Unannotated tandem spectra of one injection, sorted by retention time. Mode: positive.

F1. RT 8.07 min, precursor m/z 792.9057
	89.0585 : 13
	95.0878 : 14
	119.0525 : 12
	133.0865 : 18
	159.1129 : 12
	257.8486 : 12
	283.2623 : 100
	284.2684 : 15
	789.5604 : 13
	790.5224 : 14

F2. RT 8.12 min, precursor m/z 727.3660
	89.0583 : 16
	119.0502 : 14
	133.0845 : 22
	207.1064 : 14
	239.0934 : 12
	252.1705 : 11
	283.2639 : 100
	284.2675 : 26
	333.1900 : 11
	685.4353 : 32

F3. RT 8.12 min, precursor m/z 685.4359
	109.1003 : 6
	189.1145 : 14
	227.1282 : 17
	283.2634 : 38
	284.2639 : 8
	397.2243 : 8
	415.2308 : 10
	483.3661 : 8
	683.4765 : 7
	685.4349 : 100

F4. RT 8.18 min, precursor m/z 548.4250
	117.0899 : 82
	173.1549 : 88
	227.1286 : 100
	245.1390 : 59
	311.2213 : 43
	341.3035 : 73
	369.2585 : 59
	429.2790 : 59
	511.3989 : 63
	546.5904 : 59

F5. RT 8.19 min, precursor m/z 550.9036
	117.0910 : 15
	173.1540 : 29
	314.2066 : 10
	369.2657 : 10
	371.2390 : 12
	427.3043 : 13
	429.2859 : 13
	545.3655 : 14
	548.6111 : 100
	549.3741 : 29

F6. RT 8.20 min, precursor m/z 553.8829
	109.1025 : 3
	121.1025 : 2
	145.0638 : 2
	311.2172 : 3
	427.3047 : 2
	429.2819 : 2
	550.6268 : 17
	551.3896 : 15
	551.6320 : 17
	553.8821 : 100

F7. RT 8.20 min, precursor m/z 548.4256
	115.1127 : 63
	117.0908 : 80
	173.1554 : 95
	227.1273 : 63
	231.1965 : 33
	298.3469 : 49
	341.3038 : 42
	369.2599 : 36
	429.2833 : 37
	546.5936 : 100

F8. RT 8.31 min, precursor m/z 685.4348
	133.0823 : 4
	177.1111 : 4
	189.1141 : 4
	227.1300 : 5
	283.2652 : 11
	284.2669 : 6
	385.2343 : 5
	411.2345 : 4
	483.3662 : 4
	685.4351 : 100

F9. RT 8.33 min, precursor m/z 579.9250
	115.1137 : 53
	117.0914 : 48
	173.1308 : 32
	173.1539 : 100
	369.2563 : 47
	371.2413 : 34
	429.2788 : 67
	445.3183 : 46
	505.3340 : 37
	577.4099 : 75

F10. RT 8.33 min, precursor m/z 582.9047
	115.1131 : 5
	173.1541 : 5
	253.2176 : 2
	369.2608 : 2
	370.2616 : 2
	429.2823 : 3
	485.3554 : 2
	543.3853 : 2
	564.3793 : 2
	582.9035 : 100

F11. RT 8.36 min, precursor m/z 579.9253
	115.1116 : 55
	117.0920 : 32
	173.1537 : 100
	369.2647 : 27
	371.2414 : 35
	387.2725 : 24
	427.3025 : 25
	429.2836 : 24
	487.3321 : 28
	577.4101 : 53

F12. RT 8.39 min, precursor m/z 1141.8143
	115.1136 : 5
	117.0927 : 4
	173.1545 : 6
	175.1323 : 5
	283.2640 : 5
	477.3564 : 7
	478.3503 : 4
	483.3761 : 4
	633.4373 : 7
	1141.8159 : 100

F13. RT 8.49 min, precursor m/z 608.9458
	115.1133 : 65
	117.0932 : 61
	173.1537 : 100
	174.1568 : 32
	175.1364 : 35
	231.1947 : 28
	371.2406 : 33
	429.2791 : 29
	445.3104 : 31
	563.3771 : 29

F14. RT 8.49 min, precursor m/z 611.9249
	101.0718 : 2
	115.1130 : 4
	117.0932 : 2
	173.1557 : 3
	231.1940 : 3
	255.2314 : 2
	429.2747 : 2
	430.2884 : 2
	609.5089 : 3
	611.9242 : 100

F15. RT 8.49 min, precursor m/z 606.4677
	115.1117 : 50
	117.0904 : 47
	173.1557 : 100
	174.1573 : 41
	231.1972 : 29
	233.1714 : 37
	311.2166 : 33
	371.2402 : 28
	487.3221 : 43
	604.4183 : 45

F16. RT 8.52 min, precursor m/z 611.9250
	173.1552 : 3
	174.1557 : 2
	231.2002 : 2
	255.2313 : 2
	281.2461 : 2
	311.2218 : 2
	427.3016 : 3
	429.2835 : 2
	609.4661 : 2
	611.9252 : 100

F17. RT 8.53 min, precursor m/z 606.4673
	115.1107 : 41
	117.0918 : 57
	173.1534 : 100
	209.0770 : 49
	233.1787 : 31
	321.1663 : 38
	371.2416 : 28
	603.4184 : 25
	604.4304 : 37
	604.4481 : 46

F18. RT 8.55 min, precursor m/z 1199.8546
	115.1127 : 9
	173.1585 : 6
	174.1564 : 5
	189.1428 : 4
	218.0914 : 4
	603.4289 : 5
	661.4423 : 6
	1194.8618 : 5
	1195.9089 : 5
	1199.8578 : 100

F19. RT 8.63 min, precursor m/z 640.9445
	115.1125 : 3
	173.1528 : 6
	231.1968 : 2
	255.1556 : 2
	255.2332 : 3
	309.2749 : 3
	372.2400 : 2
	430.2829 : 2
	445.3159 : 3
	640.9459 : 100

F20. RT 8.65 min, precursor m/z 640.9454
	115.1119 : 3
	173.1549 : 6
	231.1956 : 2
	283.2665 : 2
	369.2632 : 2
	371.2404 : 2
	485.3463 : 2
	487.3250 : 2
	621.4152 : 1
	640.9468 : 100

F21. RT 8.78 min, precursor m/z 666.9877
	115.1115 : 31
	117.0910 : 35
	173.1544 : 100
	175.1364 : 16
	231.1963 : 22
	233.1747 : 16
	283.2618 : 29
	309.2798 : 20
	371.2400 : 33
	429.2824 : 21

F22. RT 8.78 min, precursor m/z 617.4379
	262.1574 : 2
	317.1699 : 2
	331.1558 : 5
	333.1689 : 16
	334.1711 : 2
	363.2152 : 5
	411.3709 : 2
	615.4272 : 6
	615.5790 : 2
	617.4381 : 100

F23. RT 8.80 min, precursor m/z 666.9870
	115.1117 : 45
	117.0911 : 24
	173.1545 : 100
	174.1575 : 17
	231.1966 : 30
	233.1765 : 18
	369.2625 : 19
	371.2422 : 21
	429.2825 : 21
	487.3223 : 17

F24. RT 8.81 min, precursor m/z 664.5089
	115.1122 : 61
	117.0911 : 37
	173.1539 : 100
	231.1958 : 30
	233.1750 : 24
	309.2798 : 21
	369.2608 : 20
	387.2702 : 18
	427.3034 : 19
	661.4673 : 26

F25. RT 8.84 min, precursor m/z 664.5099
	115.1123 : 39
	117.0912 : 35
	173.1539 : 100
	231.1960 : 35
	233.1759 : 21
	369.2610 : 19
	371.2398 : 17
	429.2814 : 16
	661.4608 : 28
	662.4648 : 15

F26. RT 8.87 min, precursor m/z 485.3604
	95.0820 : 8
	179.1151 : 8
	201.0899 : 100
	202.0940 : 8
	203.1067 : 10
	207.0708 : 8
	234.1795 : 8
	338.3431 : 8
	482.5406 : 9
	485.3567 : 98

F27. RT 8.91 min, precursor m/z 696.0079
	115.1115 : 45
	117.0949 : 74
	173.1543 : 100
	231.1957 : 54
	283.2623 : 57
	309.2825 : 56
	311.2911 : 36
	371.2435 : 40
	380.2445 : 37
	387.2690 : 40

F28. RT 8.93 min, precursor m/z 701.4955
	261.1481 : 8
	415.2095 : 5
	417.2260 : 15
	419.2377 : 7
	545.4184 : 7
	698.4866 : 100
	698.9880 : 86
	699.4888 : 54
	699.9895 : 12
	701.4979 : 29

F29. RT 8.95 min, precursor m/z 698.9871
	115.1122 : 2
	117.0912 : 2
	173.1535 : 6
	231.1962 : 2
	261.1489 : 2
	311.2198 : 2
	371.2391 : 2
	417.2259 : 4
	429.2863 : 2
	698.9872 : 100

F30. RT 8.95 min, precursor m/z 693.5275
	115.1110 : 34
	117.0913 : 29
	173.1538 : 100
	175.1327 : 16
	231.1964 : 27
	233.1736 : 16
	309.2775 : 15
	371.2415 : 23
	429.2799 : 18
	691.5009 : 16

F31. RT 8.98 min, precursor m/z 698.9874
	115.1124 : 4
	117.0903 : 2
	173.1538 : 6
	231.1955 : 3
	311.2215 : 2
	369.2601 : 1
	371.2418 : 1
	417.2235 : 2
	429.2813 : 2
	698.9869 : 100

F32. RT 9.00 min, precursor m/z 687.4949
	115.1113 : 41
	117.0890 : 39
	173.1537 : 85
	231.1954 : 36
	361.2346 : 37
	401.2296 : 100
	402.2320 : 37
	684.4786 : 36
	685.4946 : 64
	687.4895 : 43

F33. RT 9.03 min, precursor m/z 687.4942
	117.0913 : 22
	173.1529 : 28
	261.1500 : 22
	361.2352 : 40
	401.2316 : 100
	402.2309 : 25
	403.2460 : 25
	429.2642 : 32
	685.5051 : 67
	687.4865 : 44

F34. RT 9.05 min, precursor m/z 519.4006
	163.1110 : 4
	263.1621 : 100
	264.1646 : 17
	268.3045 : 4
	270.3165 : 14
	296.3317 : 5
	298.3466 : 18
	299.3533 : 4
	517.3887 : 4
	519.3989 : 22

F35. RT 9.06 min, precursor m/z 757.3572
	147.0481 : 53
	173.1510 : 46
	177.1115 : 51
	207.1122 : 100
	283.2636 : 68
	311.2920 : 72
	501.2836 : 58
	754.5652 : 56
	755.5150 : 88
	755.5550 : 60

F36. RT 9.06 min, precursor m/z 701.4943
	124.0896 : 9
	309.2745 : 9
	417.2238 : 33
	418.2279 : 9
	419.2348 : 10
	698.4857 : 55
	698.9843 : 41
	699.4843 : 41
	699.9836 : 12
	701.4938 : 100

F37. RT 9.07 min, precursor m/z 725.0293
	115.1121 : 77
	117.0913 : 79
	173.1552 : 100
	231.1939 : 67
	233.1766 : 70
	283.2628 : 58
	289.2361 : 48
	369.2613 : 50
	371.2405 : 62
	429.2812 : 44

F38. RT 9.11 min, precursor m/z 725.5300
	115.1113 : 40
	117.0907 : 23
	173.1536 : 100
	174.1574 : 19
	214.1557 : 17
	231.1956 : 30
	233.1752 : 21
	311.2175 : 17
	371.2394 : 27
	429.2811 : 14

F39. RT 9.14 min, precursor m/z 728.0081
	115.1118 : 3
	173.1542 : 9
	185.1356 : 2
	214.1552 : 2
	231.1970 : 2
	311.2205 : 2
	371.2419 : 2
	429.2827 : 3
	725.5873 : 5
	728.0082 : 100

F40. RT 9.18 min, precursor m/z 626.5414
	195.1028 : 3
	211.0968 : 6
	315.1616 : 5
	317.1757 : 6
	343.1865 : 4
	345.2054 : 7
	367.2225 : 3
	623.5148 : 4
	624.5218 : 4
	626.5404 : 100

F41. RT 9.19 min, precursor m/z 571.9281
	89.0608 : 4
	261.1464 : 100
	262.1486 : 11
	263.1531 : 4
	271.1359 : 4
	275.1646 : 4
	289.1757 : 7
	411.3636 : 79
	412.3672 : 20
	413.3700 : 7

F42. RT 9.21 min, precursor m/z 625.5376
	211.0970 : 6
	283.2682 : 3
	315.1609 : 6
	317.1724 : 6
	343.1874 : 5
	622.0305 : 10
	623.0314 : 12
	623.4611 : 3
	623.5204 : 13
	625.5367 : 100

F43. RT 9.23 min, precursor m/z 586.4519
	191.1049 : 10
	209.1182 : 17
	275.1213 : 26
	299.1596 : 16
	301.1775 : 100
	302.1813 : 20
	303.1922 : 26
	305.1707 : 11
	583.4182 : 11
	584.4468 : 11

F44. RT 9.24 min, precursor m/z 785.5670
	309.2773 : 32
	311.2957 : 24
	345.2047 : 16
	501.2849 : 46
	502.2887 : 15
	503.2919 : 13
	629.4838 : 18
	783.5385 : 27
	783.5784 : 24
	785.5646 : 100

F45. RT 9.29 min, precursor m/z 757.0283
	115.1119 : 3
	117.0906 : 2
	173.1535 : 10
	231.1966 : 2
	233.1760 : 2
	369.2577 : 2
	371.2407 : 2
	429.2851 : 3
	485.3481 : 2
	757.0275 : 100

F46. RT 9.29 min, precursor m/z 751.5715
	115.1106 : 43
	117.0915 : 31
	173.1534 : 100
	174.1568 : 13
	175.1330 : 14
	231.1954 : 39
	233.1777 : 21
	255.1576 : 12
	371.2411 : 15
	749.5342 : 14

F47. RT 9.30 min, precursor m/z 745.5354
	115.1120 : 22
	117.0902 : 31
	173.1549 : 47
	175.1352 : 12
	231.1969 : 19
	233.1740 : 11
	309.2796 : 100
	433.2169 : 14
	742.5513 : 20
	743.5424 : 20

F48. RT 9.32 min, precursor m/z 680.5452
	139.0734 : 53
	209.1194 : 71
	279.1574 : 86
	283.2639 : 82
	284.2671 : 76
	311.2925 : 69
	361.2383 : 100
	399.2141 : 69
	401.2332 : 70
	677.5233 : 53

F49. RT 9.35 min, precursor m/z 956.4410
	115.0751 : 40
	119.0525 : 36
	133.0860 : 100
	145.0685 : 31
	147.0484 : 40
	163.0820 : 31
	177.1133 : 70
	207.1066 : 57
	239.0946 : 36
	251.1323 : 33

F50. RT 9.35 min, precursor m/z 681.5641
	183.1019 : 7
	209.1168 : 12
	249.1492 : 8
	279.1589 : 8
	283.2621 : 7
	297.1727 : 7
	343.2296 : 14
	361.2389 : 21
	401.2318 : 93
	681.5641 : 100

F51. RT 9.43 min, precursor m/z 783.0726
	115.1133 : 54
	117.0914 : 28
	173.1554 : 100
	175.1342 : 38
	231.1960 : 59
	283.2655 : 25
	311.2938 : 24
	371.2424 : 40
	387.2718 : 24
	501.2803 : 30

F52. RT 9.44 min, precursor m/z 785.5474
	115.1121 : 6
	173.1540 : 14
	185.1342 : 4
	231.1966 : 4
	283.2635 : 5
	311.2949 : 6
	501.2819 : 4
	783.5382 : 3
	783.5757 : 3
	785.5486 : 100

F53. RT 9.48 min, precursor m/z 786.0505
	115.1111 : 5
	173.1545 : 11
	174.1575 : 3
	214.1576 : 2
	231.1948 : 4
	283.2657 : 4
	311.2195 : 2
	311.2942 : 3
	501.2835 : 3
	786.0496 : 100

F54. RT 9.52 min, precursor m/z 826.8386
	119.0531 : 24
	133.0854 : 35
	148.0485 : 17
	167.0572 : 17
	177.1104 : 20
	255.2334 : 18
	283.2646 : 100
	309.2795 : 31
	824.5652 : 16
	826.8370 : 81

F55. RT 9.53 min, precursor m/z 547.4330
	263.1623 : 100
	264.1657 : 16
	265.1682 : 4
	298.3493 : 3
	547.4303 : 13

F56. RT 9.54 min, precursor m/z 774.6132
	173.1553 : 12
	175.1348 : 5
	283.2626 : 8
	284.2669 : 5
	309.2797 : 4
	461.2935 : 5
	771.5618 : 14
	772.5735 : 9
	772.6285 : 5
	774.6129 : 100

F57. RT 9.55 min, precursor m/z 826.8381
	133.0847 : 24
	207.1029 : 16
	255.2305 : 21
	283.2641 : 100
	284.2697 : 24
	285.2790 : 36
	309.2801 : 21
	824.5754 : 17
	824.7125 : 35
	826.8358 : 77

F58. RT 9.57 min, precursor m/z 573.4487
	227.2000 : 27
	231.0983 : 12
	233.1129 : 12
	261.1429 : 14
	263.1608 : 28
	283.2657 : 100
	284.2629 : 29
	289.1776 : 11
	571.4415 : 11
	573.4467 : 67

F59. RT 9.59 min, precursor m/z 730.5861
	283.2637 : 3
	417.2242 : 6
	418.2231 : 2
	445.2863 : 2
	447.2734 : 4
	727.4964 : 3
	727.5439 : 4
	728.5123 : 3
	728.5605 : 3
	730.5868 : 100

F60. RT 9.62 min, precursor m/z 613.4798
	283.2624 : 21
	301.1778 : 100
	302.1799 : 24
	310.2846 : 17
	327.1989 : 16
	329.2071 : 30
	331.1851 : 20
	611.4650 : 19
	611.8982 : 17
	613.4750 : 38

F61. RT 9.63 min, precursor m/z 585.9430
	133.0880 : 9
	193.1204 : 9
	261.1464 : 14
	275.1626 : 11
	283.2624 : 26
	333.1898 : 16
	385.2533 : 13
	419.2291 : 8
	583.3328 : 10
	583.4895 : 100

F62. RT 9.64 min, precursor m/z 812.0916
	115.1117 : 31
	117.0917 : 24
	173.1548 : 100
	175.1309 : 16
	231.1970 : 42
	233.1766 : 26
	283.2659 : 23
	309.2805 : 22
	311.2219 : 20
	311.2945 : 19

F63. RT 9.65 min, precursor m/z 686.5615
	283.2620 : 3
	375.2168 : 2
	389.2578 : 2
	399.2179 : 3
	401.2307 : 6
	403.2471 : 5
	404.2526 : 2
	683.4955 : 2
	684.5621 : 2
	686.5613 : 100

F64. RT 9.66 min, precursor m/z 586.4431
	255.1158 : 7
	275.1670 : 9
	283.2629 : 20
	291.1896 : 11
	301.1747 : 8
	303.1933 : 10
	331.2281 : 11
	583.4906 : 100
	584.4345 : 7
	584.4955 : 68

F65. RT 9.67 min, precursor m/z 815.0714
	115.1110 : 5
	117.0919 : 4
	173.1549 : 17
	231.1951 : 5
	283.2674 : 4
	309.2804 : 8
	387.2674 : 3
	429.2809 : 5
	812.5994 : 3
	815.0710 : 100

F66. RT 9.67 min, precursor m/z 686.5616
	283.2628 : 65
	345.2050 : 49
	399.2147 : 53
	401.2323 : 37
	403.2454 : 100
	683.4852 : 36
	683.5625 : 41
	684.4824 : 27
	684.5273 : 32
	686.5586 : 77

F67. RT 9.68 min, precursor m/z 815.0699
	115.1123 : 6
	117.0911 : 5
	173.1539 : 17
	214.1573 : 4
	231.1978 : 5
	243.1751 : 4
	309.2820 : 7
	311.2954 : 5
	369.2612 : 4
	815.0712 : 100

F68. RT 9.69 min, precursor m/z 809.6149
	115.1118 : 61
	117.0914 : 45
	157.1216 : 12
	173.1538 : 100
	175.1339 : 12
	231.1971 : 18
	233.1770 : 25
	289.2384 : 14
	311.2183 : 16
	311.2946 : 15

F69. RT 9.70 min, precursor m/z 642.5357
	283.2660 : 1
	317.1730 : 16
	318.1751 : 3
	347.2161 : 2
	357.2067 : 2
	359.2168 : 2
	361.2350 : 1
	639.5583 : 2
	640.4026 : 1
	642.5353 : 100

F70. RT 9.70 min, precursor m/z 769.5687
	283.2143 : 10
	283.2613 : 14
	284.2675 : 10
	309.2798 : 13
	485.2892 : 77
	486.2878 : 21
	487.2960 : 13
	513.3600 : 10
	767.5502 : 15
	769.5619 : 100

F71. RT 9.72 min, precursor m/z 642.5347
	255.2346 : 2
	277.1819 : 2
	283.2623 : 2
	317.1724 : 4
	361.2322 : 3
	639.5374 : 2
	640.4008 : 2
	640.5184 : 2
	640.8964 : 2
	642.5349 : 100

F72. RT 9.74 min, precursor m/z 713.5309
	311.2948 : 6
	401.2301 : 100
	402.2322 : 34
	403.2394 : 6
	427.2421 : 5
	429.2653 : 9
	431.2762 : 17
	432.2805 : 4
	711.5161 : 8
	713.5292 : 70

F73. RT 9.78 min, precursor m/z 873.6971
	117.0903 : 5
	151.1110 : 6
	177.1104 : 6
	285.2798 : 5
	309.2759 : 7
	311.2969 : 12
	869.6830 : 6
	870.6444 : 9
	871.6347 : 12
	873.6977 : 100

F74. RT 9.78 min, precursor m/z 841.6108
	87.0454 : 33
	115.1121 : 31
	117.0911 : 37
	139.0708 : 30
	173.1532 : 100
	231.1985 : 55
	309.2811 : 32
	838.6354 : 34
	839.6238 : 68
	841.6186 : 99

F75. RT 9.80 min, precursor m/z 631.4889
	255.2309 : 7
	283.2609 : 5
	319.1889 : 11
	320.1894 : 5
	345.2039 : 3
	345.2371 : 8
	347.2198 : 100
	348.2237 : 27
	629.4789 : 4
	631.4893 : 24

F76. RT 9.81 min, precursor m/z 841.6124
	117.0903 : 55
	173.1547 : 100
	175.1325 : 26
	185.1351 : 25
	231.1944 : 32
	233.1758 : 31
	309.2786 : 25
	838.6407 : 39
	839.6218 : 27
	841.6073 : 58

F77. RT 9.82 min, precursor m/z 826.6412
	205.1215 : 30
	233.1791 : 29
	235.1335 : 25
	283.2633 : 26
	309.2784 : 39
	485.2820 : 25
	515.3367 : 45
	818.6248 : 24
	824.6071 : 25
	826.6367 : 100

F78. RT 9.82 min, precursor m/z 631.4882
	255.2345 : 5
	269.2493 : 3
	283.2606 : 10
	317.1721 : 5
	319.1863 : 10
	345.2394 : 11
	347.2188 : 100
	348.2224 : 15
	629.4929 : 4
	631.4886 : 13

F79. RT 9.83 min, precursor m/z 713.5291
	311.2949 : 3
	399.2163 : 4
	401.2289 : 100
	402.2318 : 27
	403.2342 : 6
	431.2755 : 13
	432.2775 : 3
	643.5249 : 6
	711.5181 : 6
	713.5304 : 43

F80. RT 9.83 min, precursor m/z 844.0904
	115.1115 : 6
	173.1538 : 21
	185.1367 : 6
	214.1570 : 7
	283.2659 : 8
	309.2768 : 6
	311.2929 : 6
	841.6149 : 11
	842.5762 : 8
	844.0898 : 100

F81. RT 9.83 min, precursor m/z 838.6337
	115.1116 : 31
	117.0901 : 29
	173.1542 : 100
	231.1956 : 26
	233.1753 : 25
	283.2648 : 33
	309.2782 : 31
	311.2950 : 38
	429.2782 : 29
	838.6358 : 46

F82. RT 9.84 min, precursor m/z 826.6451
	159.1378 : 20
	309.2780 : 29
	487.3458 : 26
	541.3140 : 22
	769.4907 : 30
	823.4877 : 20
	823.5935 : 20
	824.5613 : 20
	824.6010 : 23
	826.6383 : 100

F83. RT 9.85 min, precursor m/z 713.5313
	283.2642 : 4
	401.2294 : 100
	402.2342 : 29
	403.2402 : 8
	429.2649 : 4
	430.2616 : 5
	431.2776 : 12
	432.2772 : 5
	711.5410 : 7
	713.5304 : 50

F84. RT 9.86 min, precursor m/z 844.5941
	173.1542 : 13
	231.1920 : 14
	243.1759 : 10
	311.2945 : 10
	841.6008 : 18
	841.6656 : 10
	842.5657 : 11
	842.6147 : 11
	843.0693 : 17
	844.5928 : 100

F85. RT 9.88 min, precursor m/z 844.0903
	115.1123 : 10
	173.1536 : 17
	283.2639 : 15
	284.2643 : 4
	309.2794 : 7
	369.2596 : 5
	429.2798 : 5
	841.6245 : 10
	842.5612 : 10
	844.0897 : 100

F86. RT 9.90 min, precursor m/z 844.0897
	115.1137 : 7
	173.1539 : 16
	231.1987 : 5
	283.2633 : 16
	429.2864 : 5
	531.3613 : 5
	841.6108 : 8
	841.6658 : 9
	842.5693 : 13
	844.0911 : 100

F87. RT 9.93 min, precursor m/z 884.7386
	89.0592 : 19
	117.0918 : 27
	133.0854 : 18
	177.1117 : 34
	283.2653 : 26
	284.2691 : 20
	285.2783 : 25
	311.2976 : 25
	882.6513 : 22
	884.7323 : 100

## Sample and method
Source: Homo sapiens
Mass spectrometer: maXis
Sample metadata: time: clinic visit; treatment: immunosuppressant therapy after organ transplant; side: Right; extract: methanol 100%; clinical group: transplant recipients, chronic illness; method: reverse phase C18, ESI positive, maXis Impact HD; material: hand skin swab
Project: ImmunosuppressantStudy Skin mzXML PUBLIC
